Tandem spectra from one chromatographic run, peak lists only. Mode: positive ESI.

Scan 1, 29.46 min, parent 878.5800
minor (0-5%) at m/z 846.7186 842.4738 836.7205 752.4017.
moderate (5-20%) at m/z 861.5490 822.8127 624.3386 605.6281 579.6279 578.6149.
major (20-100%) at m/z 623.3444 622.3714 621.4044.

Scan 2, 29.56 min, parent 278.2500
minor (0-5%) at m/z 191.2000 181.1864 168.8680 156.2057 123.0741.
moderate (5-20%) at m/z 262.0613 250.3009 219.2706 196.1783 189.1942 184.1192 175.1993 163.1898 142.0621 97.0612.
major (20-100%) at m/z 261.2773 177.1414 166.1653.

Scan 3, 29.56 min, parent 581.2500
minor (0-5%) at m/z 526.1893.
moderate (5-20%) at m/z 469.1230 393.0910 337.0273.
major (20-100%) at m/z 581.2493 525.1857.

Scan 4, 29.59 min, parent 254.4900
minor (0-5%) at m/z 97.3060.
moderate (5-20%) at m/z 236.6584 156.2005 128.2608 83.2233.
major (20-100%) at m/z 238.3195 237.3723 219.3363.

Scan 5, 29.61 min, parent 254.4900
minor (0-5%) at m/z 212.1946 163.0960 127.0185.
moderate (5-20%) at m/z 236.1336 195.2265 149.0726 142.0015 137.1685.
major (20-100%) at m/z 237.2365 219.2264.

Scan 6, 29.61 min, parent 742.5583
minor (0-5%) at m/z 660.2980 283.2669.
moderate (5-20%) at m/z 659.2359 487.3019 311.2982 256.2635 147.1183.
major (20-100%) at m/z 658.2292 431.2383 375.1759.

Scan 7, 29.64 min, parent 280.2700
minor (0-5%) at m/z 221.2287 198.1875 189.1657 184.1716 179.1812 175.1498 170.1555 165.1656 163.1497 161.1341 156.1399 151.1496 149.1340 147.1183 142.1241 137.1339 135.1182 133.1025 128.1083 123.1181 121.1025 114.0925 109.1023 97.1023 95.0866.
moderate (5-20%) at m/z 245.2290.
major (20-100%) at m/z 280.2665 263.2396.

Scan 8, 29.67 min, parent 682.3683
moderate (5-20%) at m/z 525.1864.
major (20-100%) at m/z 637.3122 581.2488.

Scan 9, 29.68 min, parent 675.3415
moderate (5-20%) at m/z 619.2803 451.0902.
major (20-100%) at m/z 563.2167 507.1534.

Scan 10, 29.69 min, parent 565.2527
minor (0-5%) at m/z 452.0907 397.0623 327.3398 309.1882 299.3068 269.1321 243.1759 219.1766 193.0424 179.0490 159.0816 147.1193.
moderate (5-20%) at m/z 509.1370 508.1572 453.1292 377.0948 335.1805 327.1996 310.3139 282.2814 241.0639 215.1450.
major (20-100%) at m/z 565.2591 509.2008 297.1280 279.1170 271.2081 223.0538.

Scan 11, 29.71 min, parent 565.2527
minor (0-5%) at m/z 547.4752 281.2672.
moderate (5-20%) at m/z 453.0576 335.1491 309.2948 297.0822 279.1088 271.1879.
major (20-100%) at m/z 509.1937.

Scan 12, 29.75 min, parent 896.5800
minor (0-5%) at m/z 637.3684 388.3557.
moderate (5-20%) at m/z 879.9110 878.7754 861.5112 777.7869 683.7767 599.4675 584.3612 583.4301.
major (20-100%) at m/z 641.4238 640.4315 639.4014 638.4903.

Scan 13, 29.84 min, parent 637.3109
moderate (5-20%) at m/z 637.3119 393.0903 337.0266.
major (20-100%) at m/z 581.2488 525.1851.

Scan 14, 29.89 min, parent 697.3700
minor (0-5%) at m/z 669.7040 662.6109 442.2260.
moderate (5-20%) at m/z 688.7219 680.4778 679.5253 678.7795 641.4547 638.4144 227.1688.
major (20-100%) at m/z 637.3762.

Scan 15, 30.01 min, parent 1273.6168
moderate (5-20%) at m/z 525.2191.
major (20-100%) at m/z 637.3583 581.2707.

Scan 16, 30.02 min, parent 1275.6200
minor (0-5%) at m/z 527.1636.
moderate (5-20%) at m/z 583.3726 526.2520 525.1891.
major (20-100%) at m/z 639.3293 638.3077 637.3099 582.2478 581.2905.

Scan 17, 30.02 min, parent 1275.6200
moderate (5-20%) at m/z 527.2401 526.2703 525.2731.
major (20-100%) at m/z 639.3206 638.3470 637.3000 583.3151 582.2761 581.2554.

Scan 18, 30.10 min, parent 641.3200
minor (0-5%) at m/z 583.2587 240.0518.
moderate (5-20%) at m/z 641.3269 527.1895 473.1330 472.1299 397.1011 394.0933 341.0347 338.0302 148.1216 147.1178.
major (20-100%) at m/z 585.2594 584.2566 529.1968 528.1940 396.0980 395.0957 340.0347 339.0316.

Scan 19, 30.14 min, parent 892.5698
moderate (5-20%) at m/z 525.1864 393.0895 256.2666.
major (20-100%) at m/z 637.3137 581.2490.

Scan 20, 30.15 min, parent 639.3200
moderate (5-20%) at m/z 525.1772 471.1280 470.1248 240.0517 239.0490 148.1215 147.1181.
major (20-100%) at m/z 583.2537 582.2515 527.1909 526.1885 395.0949 394.0934 393.0901 339.0318 338.0302 337.0266.

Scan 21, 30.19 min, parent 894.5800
minor (0-5%) at m/z 583.2875.
moderate (5-20%) at m/z 637.4405.
major (20-100%) at m/z 639.3480 638.3615.

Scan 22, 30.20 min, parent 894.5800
moderate (5-20%) at m/z 639.9974 637.3832.
major (20-100%) at m/z 639.3566 638.4165.

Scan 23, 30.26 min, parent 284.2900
minor (0-5%) at m/z 247.2468 214.2100 179.1710 178.1686 157.1434 150.1368 149.1331 143.1281 142.1243 136.1215 135.1185 129.1119 128.1086 122.1051 115.0962 114.0930 112.1216 112.0840 111.1181 109.1023 98.1056 97.1025 97.0649 96.0899 95.0865.
moderate (5-20%) at m/z 267.2614 249.2513.
major (20-100%) at m/z 284.2881.

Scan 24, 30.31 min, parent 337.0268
minor (0-5%) at m/z 210.9742 109.0469.
moderate (5-20%) at m/z 257.0888 221.0143 181.1022 159.0430 150.9903.
major (20-100%) at m/z 319.2413 307.0262 254.9592 239.0233 227.0084 175.0399 163.0285 141.0996 83.0287.

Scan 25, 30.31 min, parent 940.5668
minor (0-5%) at m/z 789.3953.
moderate (5-20%) at m/z 932.3175.
major (20-100%) at m/z 799.6914 659.4665.

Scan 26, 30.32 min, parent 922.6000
minor (0-5%) at m/z 637.3823.
major (20-100%) at m/z 641.4562 640.3331 639.3765 638.3354.

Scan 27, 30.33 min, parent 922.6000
moderate (5-20%) at m/z 637.2570.
major (20-100%) at m/z 641.3745 640.3669 639.3722 638.3597.

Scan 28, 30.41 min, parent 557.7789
minor (0-5%) at m/z 541.6602 411.5073 294.1893 292.3419 201.1013.
moderate (5-20%) at m/z 539.5734 523.4669 521.7337 513.6033 484.5131 475.5414 459.4417 410.4423 330.3089 312.3558 278.2430 222.7613.
major (20-100%) at m/z 540.5964 501.3030.

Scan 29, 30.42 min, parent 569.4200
moderate (5-20%) at m/z 550.6948 541.3977 537.5253 534.5070 517.9571 512.3969 509.3975 501.3737 499.6096 495.4741 483.0811 457.3073 442.1312 417.3998 409.1691 406.4483 354.3081 351.2585 325.2372 300.0340 245.2361 197.0786 145.0529.
major (20-100%) at m/z 552.5994 551.4633 513.2579 428.9204 288.2804.

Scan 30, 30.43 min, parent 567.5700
minor (0-5%) at m/z 363.2782.
moderate (5-20%) at m/z 549.6647 529.2645 495.5949 485.3545 455.2771 438.1789 297.2768 227.2463.
major (20-100%) at m/z 548.6007 525.3163 511.1706 457.3734 393.1915 285.2772 284.3376 282.3452.

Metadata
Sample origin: Mus musculus
Instrument: LTQ Orbitrap Velos
Preparation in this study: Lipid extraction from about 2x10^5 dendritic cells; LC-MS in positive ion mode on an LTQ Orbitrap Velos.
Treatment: untreated
Material: dendritic cells
Method: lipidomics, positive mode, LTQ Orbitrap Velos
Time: 0 h
Data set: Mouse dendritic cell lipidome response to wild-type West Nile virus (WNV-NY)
